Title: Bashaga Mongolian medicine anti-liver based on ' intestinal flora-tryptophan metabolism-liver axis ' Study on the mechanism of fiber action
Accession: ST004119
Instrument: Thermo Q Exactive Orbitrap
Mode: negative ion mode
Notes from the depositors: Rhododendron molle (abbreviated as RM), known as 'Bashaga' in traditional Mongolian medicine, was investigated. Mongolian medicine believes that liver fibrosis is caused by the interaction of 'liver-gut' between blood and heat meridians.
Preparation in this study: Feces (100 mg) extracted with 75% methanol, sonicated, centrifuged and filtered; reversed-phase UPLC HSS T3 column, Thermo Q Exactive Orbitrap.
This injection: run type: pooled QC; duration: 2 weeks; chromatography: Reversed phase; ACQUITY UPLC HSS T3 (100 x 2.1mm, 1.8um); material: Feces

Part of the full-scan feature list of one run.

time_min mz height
1.58 648.0831 4.6e4
1.62 214.8795 3.5e5
1.62 187.8602 1.7e5
1.62 344.9475 1.3e5
1.62 303.0722 1.3e5
1.62 189.8573 1.2e5
1.62 216.8761 1.1e5
1.62 257.8192 8.7e4
1.62 255.8222 8.0e4
1.62 303.9211 6.4e4
1.62 263.9129 4.8e4
1.62 303.9025 4.1e4
1.62 170.8832 4.1e4
1.65 199.8044 4.8e5
1.65 141.8670 1.4e5
1.65 168.8861 1.1e5
1.65 201.8014 1.0e5
1.65 220.8139 9.4e4
1.65 218.8168 9.1e4
1.65 186.8968 6.9e4
1.65 193.8149 5.5e4
1.69 241.8987 3.8e5
1.69 209.9485 3.4e5
1.69 160.8410 1.6e5
1.69 162.8381 1.5e5
1.69 270.9157 7.0e4
1.69 213.9161 6.7e4
1.69 226.9088 4.5e4
1.69 216.9663 4.1e4
1.69 196.9258 3.9e4
1.69 169.9304 3.9e4
1.69 175.9679 3.4e4
1.69 114.9504 3.1e4
1.72 195.9054 2.1e5
1.72 268.9198 1.9e5
1.72 287.9262 1.7e5
1.72 207.9181 1.3e5
1.72 289.9232 9.1e4
1.72 102.9475 9.1e4
1.72 196.8845 8.1e4
1.72 163.8965 7.8e4
1.72 251.9493 7.6e4
1.72 268.5054 6.6e4
1.72 248.9216 5.6e4
1.72 159.8929 5.2e4
1.72 266.9192 4.9e4
1.72 215.9363 4.8e4
1.72 164.8352 4.7e4
1.72 163.9127 4.5e4
1.72 188.9121 4.5e4
1.72 235.8436 3.9e4
1.72 192.9582 3.7e4
1.72 164.8945 3.4e4
1.72 320.8863 3.3e4
1.72 188.9325 3.1e4
1.72 159.8858 3.1e4
1.72 170.9406 2.8e4
1.72 249.9415 2.8e4
1.72 205.9353 2.7e4
1.72 250.8463 2.4e4
1.72 158.9380 2.2e4
1.76 146.9376 4.5e5
1.76 122.8930 3.6e5
1.76 251.8457 3.2e5
1.76 190.9277 2.9e5
1.76 207.8362 2.4e5
1.76 216.8533 2.3e5
1.76 205.8392 2.2e5
1.76 276.8677 1.8e5
1.76 125.8720 1.8e5
1.76 191.9456 1.3e5
1.76 224.9209 1.2e5
1.76 173.9253 1.2e5
1.76 146.9224 1.2e5
1.76 224.9084 9.7e4
1.76 216.8803 9.3e4
1.76 203.8448 8.0e4
1.76 177.8439 8.0e4
1.76 198.9358 7.9e4
1.76 232.9390 7.9e4
1.76 253.8428 7.8e4
1.76 208.9359 7.5e4
1.76 146.9604 7.1e4
1.76 217.8653 6.9e4
1.76 179.8410 6.7e4
1.76 163.8460 6.7e4
1.76 161.8489 6.6e4
1.76 119.9064 5.5e4
1.76 192.9281 5.2e4
1.76 187.8730 5.2e4
1.76 189.8654 5.2e4
1.76 129.9352 5.1e4
1.76 247.8505 5.1e4
1.76 186.9330 5.0e4
1.76 278.8412 4.7e4
1.76 136.9087 4.6e4
1.76 309.8565 4.6e4
1.76 148.9178 4.4e4
1.76 142.8749 4.3e4
1.76 280.8683 4.2e4
1.76 233.8793 4.0e4
1.76 205.9232 3.7e4
1.76 258.9017 3.7e4
1.76 144.9584 3.7e4
1.76 277.9365 3.7e4
1.76 178.8832 3.5e4
1.76 245.9033 3.3e4
1.76 246.8639 3.3e4
1.76 297.8273 3.2e4
1.76 326.8465 3.2e4
1.76 165.8935 3.2e4
1.76 206.8240 2.9e4
1.76 291.9888 2.8e4
1.76 214.8588 2.8e4
1.76 174.8631 2.7e4
1.76 152.8935 2.7e4
1.76 162.9326 2.6e4
1.76 200.8804 2.5e4
1.76 146.0237 2.4e4
1.76 197.9058 2.4e4
1.76 165.9080 2.3e4
1.76 250.8582 2.3e4
1.76 189.8504 2.3e4
1.76 230.8746 2.3e4
1.80 133.0131 4.0e5
1.80 103.9189 2.4e5
1.80 307.8559 1.5e5
1.80 157.8620 1.2e5
1.80 259.8776 1.2e5
1.80 215.8680 9.3e4
1.80 218.8760 7.3e4
1.80 324.8462 7.2e4
1.80 209.8333 6.8e4
1.80 205.9150 6.7e4
1.80 317.9368 6.3e4
1.80 205.8604 5.9e4
1.80 197.9017 5.8e4
1.80 182.9185 5.0e4
1.80 214.8919 4.6e4
1.80 259.8353 4.4e4
1.80 200.8582 4.3e4
1.80 269.9065 4.3e4
1.80 116.9316 4.1e4
1.80 178.9151 3.7e4
1.80 229.9156 3.6e4
1.80 319.9335 3.3e4
1.80 291.8836 3.1e4
1.80 286.8965 3.0e4
1.80 233.9565 2.9e4
1.80 172.8626 2.8e4
1.80 263.8766 2.8e4
1.80 290.8538 2.6e4
1.80 173.8705 2.5e4
1.80 228.8207 2.4e4
1.83 240.9018 1.4e5
1.83 127.8691 1.1e5
1.83 163.9279 1.0e5
1.83 362.8755 8.6e4
1.83 180.8302 7.4e4
1.83 239.9032 5.8e4
1.83 115.0025 5.5e4
1.83 241.8823 5.4e4
1.83 244.8967 5.1e4
1.83 160.8918 5.0e4
1.83 118.9315 4.6e4
1.83 204.9315 2.6e4
1.83 311.8518 2.6e4
1.83 305.8607 2.2e4
1.87 321.0828 2.5e5
1.87 203.8552 7.6e4
1.87 220.8341 5.1e4
1.87 178.9769 3.7e4
1.87 197.8892 3.6e4
1.87 126.0185 3.0e4
1.87 153.8990 2.4e4
1.87 304.0756 2.4e4
1.87 378.9295 2.3e4
1.87 419.9996 2.3e4
1.90 483.1356 2.9e5
1.90 226.8236 2.5e5
1.90 176.8361 2.4e5
1.90 124.8900 1.2e5
1.90 232.8584 1.1e5
1.90 231.8824 9.8e4
1.90 204.8632 9.7e4
1.90 159.8591 7.0e4
1.90 225.8969 6.4e4
1.90 104.9267 6.3e4
1.90 205.8524 6.0e4
1.90 242.8873 5.1e4
1.90 187.8499 4.2e4
1.90 211.9461 4.2e4
1.90 180.8989 4.2e4
1.90 261.8747 4.1e4
1.90 421.0079 3.9e4
1.90 233.8556 3.8e4
1.90 314.9684 3.3e4
1.90 384.0784 3.2e4
1.90 246.8862 3.0e4
1.90 183.9125 2.9e4
1.90 241.7931 2.8e4
1.90 153.0217 2.7e4
1.93 146.0448 2.8e5
1.93 178.8332 2.4e5
1.93 225.9262 1.3e5
1.93 234.8555 8.0e4
1.93 162.8925 7.1e4
1.93 278.8648 6.5e4
1.93 123.9008 6.4e4
1.93 188.8576 6.0e4
1.93 245.9711 5.9e4
1.93 241.9112 5.2e4
1.93 215.9961 5.1e4
1.93 270.9103 4.8e4
1.93 182.0451 4.4e4
1.93 272.9078 3.6e4
1.93 247.8533 3.5e4
1.93 183.8764 3.1e4
1.93 144.9422 2.8e4
1.93 295.8312 2.7e4
1.93 171.8653 2.6e4
1.93 120.8976 2.5e4
1.97 217.0825 1.4e5
1.97 180.9178 4.1e4
1.97 264.0023 3.5e4
1.97 240.9363 3.0e4
2.01 172.0607 2.6e5
2.01 262.0020 2.0e5
2.01 322.1143 1.9e5
2.01 260.9941 9.4e4
2.01 116.9304 7.1e4
2.01 278.9921 6.6e4
2.01 206.8603 6.6e4
2.01 297.9826 5.4e4
2.01 149.9121 4.7e4
2.01 128.0706 4.7e4
2.01 304.9841 4.3e4
2.01 277.9843 4.0e4
2.01 162.9128 3.7e4
2.01 315.9215 3.7e4
2.01 294.9742 3.5e4
2.01 299.9781 2.8e4
2.01 218.0117 2.6e4
2.01 332.9245 2.6e4
2.01 217.9963 2.5e4
2.04 450.0347 5.4e4
2.04 132.8991 4.4e4
2.04 403.0209 3.9e4
2.04 466.0047 3.4e4
2.04 145.0608 3.3e4
2.04 209.9185 3.2e4
2.04 201.9055 3.0e4
2.04 145.9226 2.7e4
2.04 185.9254 2.4e4
2.08 227.9364 3.6e5
2.08 244.9391 1.4e5
2.08 244.0461 1.3e5
2.08 200.9490 1.3e5
2.08 269.8793 8.8e4
2.08 261.9292 8.5e4
2.08 285.9423 7.3e4
2.08 178.0172 5.3e4
2.08 261.9417 5.0e4
2.08 289.9367 4.0e4
2.08 783.1497 3.9e4
2.08 228.9672 3.3e4
2.08 151.0061 3.1e4
2.08 323.0287 2.8e4
2.08 423.0234 2.7e4
2.12 202.0286 5.2e5
2.12 236.0232 4.6e5
2.12 150.0411 4.3e5
2.12 188.0015 3.7e5
2.12 153.0296 2.8e5
2.12 101.0231 2.7e5
2.12 665.2145 2.4e5
2.12 233.9721 2.4e5
2.12 139.0502 2.2e5
2.12 459.1358 1.9e5
2.12 209.0119 1.9e5
2.12 184.0720 1.9e5
2.12 231.0983 1.8e5
2.12 140.0819 1.7e5
2.12 187.1081 1.7e5
2.12 519.1567 1.6e5
2.12 473.1513 1.6e5
2.12 476.1258 1.5e5
2.12 217.1189 1.5e5
2.12 228.0986 1.5e5
2.12 288.1203 1.5e5
2.12 536.1469 1.4e5
2.12 224.0230 1.3e5
2.12 208.0280 1.3e5
2.12 413.1304 1.2e5
2.12 163.0603 1.2e5
2.12 603.1780 1.2e5
2.12 158.0448 1.2e5
2.12 458.0613 1.1e5
2.12 728.2101 1.0e5
2.12 242.0781 9.8e4
2.12 827.2664 9.5e4
2.12 357.0501 9.4e4
2.12 711.2196 9.4e4
2.12 291.0837 9.3e4
2.12 201.0875 9.2e4
2.12 185.0448 9.0e4
2.12 198.0877 9.0e4
2.12 204.0871 9.0e4
2.12 243.0002 8.8e4
2.12 371.1199 8.8e4
2.12 499.0399 8.4e4
2.12 174.0764 7.8e4
2.12 254.0706 7.5e4
2.12 266.0704 7.4e4
2.12 125.0233 7.3e4
2.12 314.0553 7.2e4
2.12 721.2038 7.2e4
2.12 250.0389 7.1e4
2.12 388.1097 7.0e4
2.12 135.0432 6.9e4
2.12 222.9914 6.6e4
2.12 339.0938 6.6e4
2.12 306.0582 6.3e4
2.12 163.0061 6.1e4
2.12 234.0074 6.1e4
2.12 331.0343 6.1e4
2.12 263.0345 6.0e4
2.12 218.1030 6.0e4
2.12 387.9849 5.9e4
2.12 591.0871 5.7e4
2.12 200.9969 5.5e4
2.12 267.0181 5.3e4
2.12 233.0123 4.8e4
2.12 306.0496 4.6e4
2.12 250.0026 4.6e4
2.12 124.0061 4.4e4
2.12 509.1278 4.2e4
2.12 318.1305 4.2e4
2.12 116.0341 4.1e4
2.12 531.0664 4.0e4
2.12 325.1141 4.0e4
2.12 223.0820 4.0e4
2.12 158.0814 3.7e4
2.12 333.1305 3.7e4
2.12 303.1199 3.6e4
2.12 243.0984 3.4e4
2.12 171.0767 3.4e4
2.12 401.1303 3.3e4
2.12 266.0342 3.2e4
2.12 263.0773 3.2e4
2.12 159.0290 3.1e4
2.12 154.0612 2.8e4
2.12 294.0292 2.7e4
2.12 215.0669 2.7e4
2.12 541.1364 2.6e4
2.15 231.9311 3.9e5
2.15 149.0445 3.6e5
2.15 244.9682 2.4e5
2.15 232.9753 2.3e5
2.15 173.9617 2.3e5
2.15 155.9509 1.9e5
2.15 251.0771 1.7e5
2.15 233.9467 1.6e5
2.15 187.9410 1.6e5
2.15 305.1355 1.3e5
2.15 241.9735 1.3e5
2.15 593.1937 1.2e5
2.15 262.1296 1.2e5
2.15 201.0372 1.1e5
2.15 259.8716 1.1e5
2.15 309.0399 1.1e5
2.15 199.9776 1.1e5
2.15 205.9391 9.7e4
2.15 305.0811 8.9e4
2.15 563.1830 8.8e4
2.15 157.0109 8.0e4
2.15 245.9662 7.4e4
2.15 172.0971 7.4e4
2.15 385.0380 6.9e4
2.15 263.0081 6.8e4
2.15 190.9489 5.8e4
2.15 350.8662 5.8e4
2.15 235.9723 5.4e4
2.15 189.9563 5.4e4
2.15 174.0012 5.3e4
2.15 211.0277 5.2e4
2.15 185.9619 4.8e4
2.15 127.0138 4.6e4
2.15 250.9370 3.9e4
2.15 388.0457 3.6e4
2.15 288.8747 3.5e4
2.15 294.0844 3.5e4
2.15 206.9466 3.4e4
2.15 202.0714 3.1e4
2.19 188.9485 2.7e5
2.19 218.9819 1.8e5
2.19 213.8887 1.5e5
2.19 243.9316 1.3e5
2.19 205.0283 1.2e5
2.19 144.9583 1.1e5
